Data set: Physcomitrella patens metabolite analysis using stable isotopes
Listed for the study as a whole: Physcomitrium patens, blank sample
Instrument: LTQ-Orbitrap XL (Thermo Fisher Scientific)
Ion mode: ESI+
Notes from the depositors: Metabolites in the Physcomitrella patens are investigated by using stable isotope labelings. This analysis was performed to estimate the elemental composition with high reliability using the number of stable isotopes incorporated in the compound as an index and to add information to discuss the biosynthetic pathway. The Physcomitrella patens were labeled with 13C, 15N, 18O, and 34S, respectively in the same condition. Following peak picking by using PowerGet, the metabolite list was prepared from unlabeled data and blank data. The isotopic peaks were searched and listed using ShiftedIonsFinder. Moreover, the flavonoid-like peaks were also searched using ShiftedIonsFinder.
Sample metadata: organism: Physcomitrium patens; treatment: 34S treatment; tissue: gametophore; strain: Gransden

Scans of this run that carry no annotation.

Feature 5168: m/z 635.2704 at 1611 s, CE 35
{468.237, 70}|{589.238, 23}|{617.208, 1000}|{618.205, 338}

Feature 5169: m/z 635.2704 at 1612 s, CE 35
{468.176, 22}|{469.266, 44}|{618.193, 1000}

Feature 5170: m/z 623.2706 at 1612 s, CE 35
{442.250, 24}|{460.340, 60}|{468.163, 85}|{486.306, 30}|{577.232, 69}|{587.135, 111}|{605.200, 1000}

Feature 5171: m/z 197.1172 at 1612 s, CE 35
{107.121, 45}|{133.177, 28}|{135.097, 546}|{161.098, 121}|{179.082, 1000}

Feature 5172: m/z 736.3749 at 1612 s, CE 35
{305.308, 22}|{323.143, 40}|{434.234, 39}|{452.327, 311}|{470.140, 1000}|{487.554, 87}|{488.225, 959}|{656.082, 54}|{664.277, 33}|{674.085, 47}|{682.212, 53}|{700.031, 247}|{717.420, 190}|{718.188, 749}|{726.700, 31}

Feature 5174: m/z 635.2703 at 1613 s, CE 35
{468.182, 59}|{480.173, 26}|{589.232, 20}|{617.235, 1000}|{618.221, 299}

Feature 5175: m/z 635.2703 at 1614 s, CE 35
{469.244, 44}|{590.212, 20}|{618.210, 1000}

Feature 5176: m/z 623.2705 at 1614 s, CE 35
{442.188, 23}|{460.182, 63}|{468.163, 79}|{486.260, 30}|{577.406, 71}|{587.190, 113}|{605.124, 1000}

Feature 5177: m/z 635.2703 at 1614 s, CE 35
{469.337, 30}|{470.275, 40}|{617.237, 26}|{619.195, 1000}

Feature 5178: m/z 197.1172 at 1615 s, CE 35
{133.176, 26}|{135.081, 552}|{151.030, 22}|{154.885, 23}|{161.111, 125}|{179.112, 1000}

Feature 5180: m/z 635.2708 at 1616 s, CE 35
{468.284, 72}|{480.303, 23}|{617.228, 1000}|{618.227, 339}

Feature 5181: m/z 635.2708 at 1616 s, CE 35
{468.261, 24}|{469.324, 47}|{590.285, 22}|{618.206, 1000}

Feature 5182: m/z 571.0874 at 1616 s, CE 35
{265.178, 31}|{271.028, 847}|{272.012, 53}|{287.194, 42}|{289.054, 168}|{309.141, 39}|{405.125, 1000}|{406.146, 94}|{419.155, 136}|{445.149, 25}|{509.183, 51}|{511.212, 56}|{525.149, 43}|{527.220, 29}|{529.125, 26}|{535.108, 187}|{536.202, 38}|{543.206, 30}|{552.546, 51}|{553.178, 289}|{554.210, 88}|{561.546, 59}

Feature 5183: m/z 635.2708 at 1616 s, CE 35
{469.236, 21}|{470.216, 41}|{591.253, 22}|{617.259, 21}|{619.211, 1000}

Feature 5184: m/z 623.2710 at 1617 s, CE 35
{442.260, 23}|{460.261, 67}|{468.156, 80}|{486.132, 41}|{577.267, 70}|{587.201, 109}|{605.145, 1000}

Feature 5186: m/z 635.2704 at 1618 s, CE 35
{468.233, 77}|{480.246, 25}|{589.288, 21}|{615.235, 21}|{617.199, 1000}|{618.249, 320}

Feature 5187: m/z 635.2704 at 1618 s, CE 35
{468.214, 26}|{469.182, 50}|{481.273, 20}|{617.689, 90}|{618.311, 1000}

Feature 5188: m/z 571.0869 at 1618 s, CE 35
{265.186, 39}|{271.063, 861}|{272.078, 41}|{287.098, 50}|{289.009, 151}|{309.078, 45}|{393.061, 29}|{405.107, 1000}|{406.191, 105}|{419.111, 154}|{420.109, 24}|{445.120, 31}|{507.087, 32}|{509.168, 52}|{511.091, 53}|{525.193, 52}|{535.107, 182}|{536.139, 34}|{553.032, 381}|{554.123, 78}|{561.352, 46}|{562.268, 26}

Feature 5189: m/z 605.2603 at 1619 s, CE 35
{543.292, 91}|{560.288, 26}|{561.322, 20}|{587.205, 1000}

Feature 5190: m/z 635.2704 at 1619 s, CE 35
{469.305, 26}|{470.258, 37}|{619.192, 1000}

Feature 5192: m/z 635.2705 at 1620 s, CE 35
{468.172, 85}|{469.375, 21}|{480.217, 26}|{615.153, 31}|{617.232, 1000}|{618.263, 348}

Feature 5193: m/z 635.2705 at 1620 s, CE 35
{468.175, 21}|{469.237, 48}|{590.376, 21}|{618.219, 1000}

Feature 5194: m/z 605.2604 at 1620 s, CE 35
{453.245, 21}|{467.196, 24}|{543.271, 94}|{560.414, 24}|{587.226, 1000}

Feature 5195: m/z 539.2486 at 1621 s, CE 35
{165.067, 59}|{167.167, 103}|{169.124, 54}|{171.188, 55}|{189.205, 148}|{197.201, 915}|{207.161, 338}|{211.160, 206}|{213.262, 339}|{233.235, 82}|{237.273, 130}|{255.079, 1000}|{273.271, 353}|{291.161, 815}|{392.334, 60}|{455.335, 296}|{481.234, 239}|{495.149, 91}|{502.968, 145}|{520.205, 171}|{521.142, 923}|{530.291, 169}

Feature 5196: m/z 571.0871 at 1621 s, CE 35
{265.171, 29}|{271.080, 828}|{272.108, 60}|{287.117, 48}|{289.081, 166}|{309.128, 33}|{393.193, 49}|{405.108, 1000}|{406.236, 99}|{419.096, 237}|{420.158, 44}|{437.288, 23}|{445.142, 27}|{509.302, 39}|{511.039, 114}|{525.143, 71}|{529.159, 30}|{535.103, 190}|{536.220, 45}|{553.025, 435}|{554.132, 72}|{561.671, 94}

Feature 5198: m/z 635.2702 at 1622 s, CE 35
{468.255, 86}|{480.228, 26}|{498.135, 21}|{615.201, 88}|{617.189, 1000}|{618.225, 335}

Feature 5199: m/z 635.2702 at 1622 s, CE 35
{468.206, 22}|{469.218, 53}|{618.250, 1000}

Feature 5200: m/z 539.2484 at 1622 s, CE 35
{189.240, 214}|{197.053, 1000}|{199.152, 59}|{207.236, 471}|{211.150, 196}|{213.207, 237}|{231.202, 89}|{233.272, 120}|{237.233, 114}|{255.260, 589}|{273.219, 460}|{291.127, 492}|{409.172, 50}|{445.279, 70}|{455.278, 468}|{481.179, 126}|{495.309, 64}|{503.096, 184}|{520.480, 498}|{521.255, 424}|{529.562, 93}|{530.201, 97}

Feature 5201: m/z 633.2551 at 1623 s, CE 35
{396.182, 155}|{466.144, 87}|{472.240, 31}|{605.213, 205}|{615.157, 1000}

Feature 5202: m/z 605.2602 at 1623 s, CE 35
{339.209, 31}|{437.190, 23}|{453.126, 38}|{466.270, 24}|{467.241, 54}|{468.174, 44}|{543.212, 88}|{555.164, 23}|{560.258, 22}|{561.340, 24}|{573.205, 35}|{587.181, 1000}

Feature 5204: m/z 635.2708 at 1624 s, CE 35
{468.179, 79}|{480.211, 26}|{589.297, 20}|{605.197, 28}|{615.233, 150}|{617.143, 1000}|{618.236, 310}

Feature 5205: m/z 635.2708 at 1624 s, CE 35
{469.215, 55}|{618.256, 1000}

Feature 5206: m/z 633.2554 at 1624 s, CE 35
{396.279, 137}|{466.260, 74}|{472.383, 37}|{605.195, 185}|{615.116, 1000}

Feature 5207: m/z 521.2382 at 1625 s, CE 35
{173.114, 32}|{199.108, 40}|{213.082, 32}|{255.232, 1000}|{257.140, 21}|{273.170, 133}|{315.306, 36}|{459.388, 20}|{477.247, 48}|{485.306, 53}|{502.266, 31}|{503.245, 149}

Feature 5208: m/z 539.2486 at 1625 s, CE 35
{179.180, 75}|{189.148, 323}|{197.162, 1000}|{207.160, 860}|{211.226, 63}|{213.192, 87}|{230.970, 75}|{233.233, 67}|{255.180, 320}|{273.160, 691}|{291.234, 653}|{315.187, 52}|{341.180, 53}|{392.242, 62}|{445.202, 87}|{455.339, 680}|{494.878, 68}|{495.484, 61}|{503.108, 124}|{520.494, 136}|{521.295, 552}|{529.933, 208}

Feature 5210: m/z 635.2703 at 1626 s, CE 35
{468.216, 73}|{498.153, 22}|{589.299, 22}|{605.211, 27}|{615.252, 148}|{617.163, 1000}|{618.244, 321}

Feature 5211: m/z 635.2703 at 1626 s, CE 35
{468.400, 31}|{469.320, 44}|{481.219, 22}|{618.203, 1000}

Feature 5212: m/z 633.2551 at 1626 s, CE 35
{396.234, 142}|{466.148, 81}|{472.235, 35}|{587.298, 23}|{605.203, 206}|{615.185, 1000}

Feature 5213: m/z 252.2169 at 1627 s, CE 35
{207.164, 1000}|{234.167, 57}

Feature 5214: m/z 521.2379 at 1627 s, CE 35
{173.221, 37}|{199.148, 39}|{213.251, 24}|{227.206, 22}|{255.166, 1000}|{273.187, 142}|{297.204, 26}|{315.237, 39}|{477.265, 47}|{485.147, 49}|{502.183, 26}|{503.206, 172}

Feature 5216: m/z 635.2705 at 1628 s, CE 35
{468.180, 83}|{480.193, 21}|{498.279, 24}|{589.248, 24}|{605.258, 30}|{615.187, 76}|{617.196, 1000}|{618.256, 300}

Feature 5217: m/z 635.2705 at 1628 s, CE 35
{468.253, 22}|{469.180, 52}|{590.337, 22}|{608.213, 20}|{618.161, 1000}

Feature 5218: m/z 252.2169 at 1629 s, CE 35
{207.113, 1000}|{234.199, 78}

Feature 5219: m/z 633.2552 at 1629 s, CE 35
{396.213, 104}|{466.164, 83}|{472.157, 41}|{587.229, 41}|{605.216, 329}|{615.182, 1000}

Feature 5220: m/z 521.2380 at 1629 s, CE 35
{173.131, 36}|{197.236, 21}|{199.236, 38}|{211.170, 21}|{227.062, 21}|{255.183, 1000}|{257.206, 23}|{273.266, 170}|{297.253, 21}|{315.323, 31}|{477.131, 49}|{485.154, 70}|{502.392, 54}|{503.253, 172}

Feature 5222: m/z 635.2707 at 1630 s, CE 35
{468.217, 77}|{469.231, 23}|{480.282, 25}|{498.105, 23}|{589.295, 23}|{615.228, 53}|{617.221, 1000}|{618.263, 317}

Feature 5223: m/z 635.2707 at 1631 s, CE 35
{468.190, 22}|{469.271, 56}|{590.291, 20}|{618.245, 1000}

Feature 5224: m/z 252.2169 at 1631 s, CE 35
{207.054, 1000}|{234.154, 125}

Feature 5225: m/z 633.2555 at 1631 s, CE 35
{396.242, 98}|{466.161, 61}|{468.136, 32}|{472.306, 32}|{496.356, 23}|{587.202, 105}|{605.180, 491}|{615.112, 1000}

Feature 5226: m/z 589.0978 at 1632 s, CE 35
{395.203, 55}|{411.239, 36}|{421.204, 428}|{437.157, 507}|{463.083, 163}|{544.281, 42}|{571.128, 1000}

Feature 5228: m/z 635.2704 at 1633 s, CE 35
{468.176, 83}|{480.149, 24}|{498.233, 26}|{589.239, 22}|{615.122, 43}|{617.236, 1000}|{618.232, 305}

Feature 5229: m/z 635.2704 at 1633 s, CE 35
{468.202, 20}|{469.201, 50}|{618.229, 1000}

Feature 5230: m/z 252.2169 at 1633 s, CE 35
{154.088, 20}|{207.060, 1000}|{234.130, 100}

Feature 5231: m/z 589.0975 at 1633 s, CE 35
{395.252, 49}|{411.273, 41}|{421.137, 480}|{437.137, 568}|{452.225, 22}|{463.113, 200}|{544.302, 37}|{553.204, 21}|{571.106, 1000}

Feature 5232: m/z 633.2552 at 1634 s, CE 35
{396.245, 67}|{454.142, 24}|{466.236, 36}|{468.267, 23}|{472.222, 52}|{496.201, 29}|{587.204, 152}|{597.379, 21}|{605.191, 513}|{614.572, 89}|{615.177, 1000}

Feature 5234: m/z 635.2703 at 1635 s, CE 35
{468.250, 82}|{480.238, 30}|{498.188, 21}|{589.344, 20}|{605.179, 21}|{615.202, 41}|{617.181, 1000}|{618.218, 297}

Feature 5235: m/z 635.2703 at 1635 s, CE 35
{468.269, 25}|{469.318, 49}|{590.306, 23}|{618.164, 1000}

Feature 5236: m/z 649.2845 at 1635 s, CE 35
{398.310, 32}|{412.182, 70}|{480.254, 111}|{482.374, 25}|{484.189, 155}|{486.233, 35}|{494.294, 79}|{512.197, 665}|{589.222, 69}|{603.252, 26}|{613.090, 33}|{617.261, 581}|{621.254, 128}|{631.233, 1000}

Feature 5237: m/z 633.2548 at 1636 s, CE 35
{396.220, 53}|{454.205, 32}|{466.121, 28}|{470.296, 23}|{472.069, 43}|{498.193, 24}|{587.240, 167}|{597.282, 23}|{605.209, 504}|{614.570, 86}|{615.212, 1000}

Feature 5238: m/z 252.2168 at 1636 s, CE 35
{154.182, 50}|{207.124, 1000}|{208.128, 24}|{211.034, 25}|{224.144, 27}|{234.124, 254}|{235.147, 45}|{242.995, 24}
